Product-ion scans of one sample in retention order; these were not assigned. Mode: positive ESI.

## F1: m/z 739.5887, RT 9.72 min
strong (>30%): 736.5679 737.0690 737.5750
medium (5-30%): 117.0892 173.1522 728.0688 735.9933 736.4951 736.9935 738.0671

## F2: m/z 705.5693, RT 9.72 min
strong (>30%): 117.0907 173.1537 175.1316 231.1963 233.1762 365.1369 366.1398
medium (5-30%): 115.1101 289.2397 523.3831

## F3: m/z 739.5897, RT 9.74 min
strong (>30%): 736.5700 737.0703 737.5714
medium (5-30%): 173.1533 735.4963 735.9965 736.4966 736.9971 737.4966 738.0692

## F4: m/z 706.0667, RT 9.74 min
strong (>30%): 115.1123 173.1528 231.1947 365.1363
medium (5-30%): 117.0892 175.1319 227.2000 233.1760 291.2136 349.2617

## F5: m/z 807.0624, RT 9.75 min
strong (>30%): 725.5336 727.5082 728.0099 728.5106
medium (5-30%): 173.1529 283.2571 723.0547 725.0272 726.5399 729.0048

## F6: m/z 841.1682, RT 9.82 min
strong (>30%): 838.6347 839.1384 839.6390
medium (5-30%): 115.1115 117.0907 173.1531 231.1958
weak (<5%): 175.1317 185.1317 233.1733

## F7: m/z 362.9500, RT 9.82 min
strong (>30%): 105.0354 107.9686 163.0738 226.9536
medium (5-30%): 106.0369 151.0988 158.9636 164.0825 259.0346

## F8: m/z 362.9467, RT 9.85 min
strong (>30%): 105.0321 131.1151 158.9646 163.0751 164.0845 226.9521 243.0936 296.9752
medium (5-30%): 195.1228 231.0307

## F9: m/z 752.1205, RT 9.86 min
strong (>30%): 115.1109 137.1195 173.1518 175.1300 233.1716 708.5341 743.0552 744.0660 749.3847 750.5687

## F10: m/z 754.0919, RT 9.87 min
strong (>30%): 751.5693 752.0696 752.5797
medium (5-30%): 115.1110 117.0905 173.1530 176.1341 226.9523 356.7861 743.5669

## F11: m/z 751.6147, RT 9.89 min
strong (>30%): 115.1120 137.1078 173.1536 175.1345 226.9532 233.1751 447.8991 608.3793 723.8036 743.5629

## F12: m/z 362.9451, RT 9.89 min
strong (>30%): 105.0349 158.9635 163.0749
medium (5-30%): 149.1331 164.0711 206.9897 226.9561

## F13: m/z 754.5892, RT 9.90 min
strong (>30%): 751.5731 752.0728 752.5740 753.0742
medium (5-30%): 115.1129 117.0926 173.1525 226.9475 231.1952 743.0539

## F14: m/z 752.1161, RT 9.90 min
strong (>30%): 117.0896 173.1530 174.1620 226.9574 243.9440 261.7107 291.2136 481.8093 587.8428 750.5497

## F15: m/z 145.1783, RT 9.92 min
strong (>30%): 100.1128
medium (5-30%): 101.1153 105.9544 115.9629 116.9710 117.9585 119.9766 121.9663 128.9636 131.9611

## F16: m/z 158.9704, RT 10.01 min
strong (>30%): 97.9743 113.9700 114.9795 117.9401 128.9575 141.9668
medium (5-30%): 96.9666 115.9731 122.9753 135.9522

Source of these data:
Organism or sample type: Homo sapiens
Instrument: maXis
Material: skin swab
Title: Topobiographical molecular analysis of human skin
